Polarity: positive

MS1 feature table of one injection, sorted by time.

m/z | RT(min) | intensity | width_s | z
506.439 | 16.09 | 2.4e1 | 10 | -
610.575 | 16.10 | 6.1e1 | 3 | -
524.487 | 16.10 | 5.1e1 | 8 | 1
676.613 | 16.10 | 5.1e1 | 6 | -
649.596 | 16.10 | 3.4e1 | 5 | -
546.459 | 16.10 | 2.9e1 | 7 | -
630.560 | 16.11 | 6.1e1 | 5 | -
616.525 | 16.11 | 5.1e1 | 5 | -
595.559 | 16.11 | 4.2e1 | 9 | -
512.483 | 16.11 | 3.1e1 | 5 | -
693.638 | 16.11 | 2.8e1 | 6 | -
484.458 | 16.11 | 2.4e1 | 4 | -
223.988 | 16.11 | 2.4e1 | 6 | -
640.617 | 16.11 | 2.2e1 | 5 | -
582.559 | 16.12 | 7.2e1 | 5 | -
550.493 | 16.12 | 5.8e1 | 3 | -
593.536 | 16.12 | 5.6e1 | 6 | -
591.524 | 16.12 | 4.6e1 | 12 | -
656.569 | 16.12 | 3.2e1 | 5 | -
494.440 | 16.12 | 2.8e1 | 10 | -
541.530 | 16.12 | 2.1e1 | 3 | -
507.426 | 16.12 | 1.6e1 | 6 | -
129.991 | 16.12 | 1.5e1 | 7 | -
608.573 | 16.13 | 7.1e1 | 8 | -
522.469 | 16.13 | 5.0e1 | 14 | -
575.500 | 16.13 | 2.2e1 | 5 | -
712.633 | 16.13 | 2.1e1 | 3 | -
715.641 | 16.13 | 1.5e1 | 4 | -
589.504 | 16.13 | 3.6e1 | 6 | -
397.269 | 16.13 | 2.9e1 | 3 | -
141.988 | 16.13 | 2.4e1 | 5 | -
588.515 | 16.14 | 6.5e1 | 4 | -
565.511 | 16.14 | 4.7e1 | 5 | -
534.465 | 16.14 | 4.3e1 | 17 | -
675.611 | 16.14 | 3.0e1 | 6 | -
555.536 | 16.14 | 3.0e1 | 10 | -
229.136 | 16.14 | 2.5e1 | 8 | -
584.583 | 16.14 | 2.3e1 | 4 | -
622.581 | 16.15 | 7.9e1 | 13 | -
638.598 | 16.15 | 6.0e1 | 4 | -
143.961 | 16.15 | 3.8e1 | 5 | -
709.396 | 16.15 | 2.0e1 | 3 | -
145.959 | 16.15 | 1.8e1 | 6 | -
552.508 | 16.16 | 7.5e1 | 4 | -
644.556 | 16.16 | 5.4e1 | 9 | -
567.529 | 16.16 | 4.7e1 | 10 | -
577.507 | 16.16 | 4.5e1 | 6 | -
471.310 | 16.16 | 2.3e1 | 4 | -
470.443 | 16.16 | 1.9e1 | 4 | -
504.420 | 16.16 | 1.6e1 | 7 | -
630.549 | 16.17 | 6.1e1 | 15 | -
641.536 | 16.17 | 2.5e1 | 4 | -
494.448 | 16.17 | 2.3e1 | 5 | -
622.587 | 16.18 | 7.7e1 | 3 | -
320.295 | 16.18 | 6.2e1 | 3 | -
250.175 | 16.18 | 5.2e1 | 4 | -
605.534 | 16.18 | 4.9e1 | 5 | -
663.610 | 16.18 | 3.8e1 | 9 | -
508.455 | 16.18 | 2.9e1 | 4 | -
601.513 | 16.18 | 2.3e1 | 8 | -
186.979 | 16.18 | 2.2e1 | 6 | -
102.132 | 16.18 | 1.9e1 | 16 | -
338.323 | 16.19 | 7.5e1 | 4 | -
564.517 | 16.19 | 7.1e1 | 6 | -
610.593 | 16.19 | 5.8e1 | 5 | -
599.369 | 16.19 | 4.7e1 | 3 | -
635.572 | 16.19 | 3.8e1 | 4 | -
600.364 | 16.19 | 3.4e1 | 4 | -
251.187 | 16.19 | 1.9e1 | 4 | -
509.460 | 16.19 | 1.9e1 | 7 | -
568.543 | 16.19 | 6.5e1 | 14 | 1
524.478 | 16.19 | 5.4e1 | 9 | -
588.509 | 16.19 | 5.0e1 | 3 | -
628.529 | 16.19 | 4.1e1 | 6 | -
603.527 | 16.19 | 3.8e1 | 5 | -
584.349 | 16.19 | 3.0e1 | 5 | -
558.461 | 16.19 | 3.0e1 | 4 | -
718.657 | 16.19 | 2.8e1 | 7 | -
716.644 | 16.19 | 2.5e1 | 6 | -
572.463 | 16.19 | 2.4e1 | 3 | -
671.583 | 16.19 | 2.1e1 | 4 | -
518.439 | 16.19 | 1.8e1 | 20 | -
301.137 | 16.19 | 1.7e1 | 4 | -
615.345 | 16.19 | 1.6e1 | 5 | -
515.332 | 16.19 | 1.5e1 | 3 | -
582.554 | 16.20 | 6.6e1 | 9 | -
664.630 | 16.20 | 4.5e1 | 9 | -
556.546 | 16.20 | 3.5e1 | 7 | -
441.285 | 16.20 | 3.4e1 | 4 | -
673.591 | 16.20 | 2.4e1 | 3 | -
703.633 | 16.20 | 2.3e1 | 3 | -
659.590 | 16.20 | 1.9e1 | 4 | -
215.119 | 16.20 | 1.8e1 | 4 | -
136.027 | 16.20 | 1.5e1 | 5 | -
554.527 | 16.21 | 7.0e1 | 21 | -
692.646 | 16.21 | 4.0e1 | 6 | -
586.485 | 16.21 | 3.8e1 | 4 | -
496.460 | 16.21 | 3.6e1 | 8 | -
639.611 | 16.21 | 3.4e1 | 5 | -
226.952 | 16.21 | 2.4e1 | 4 | -
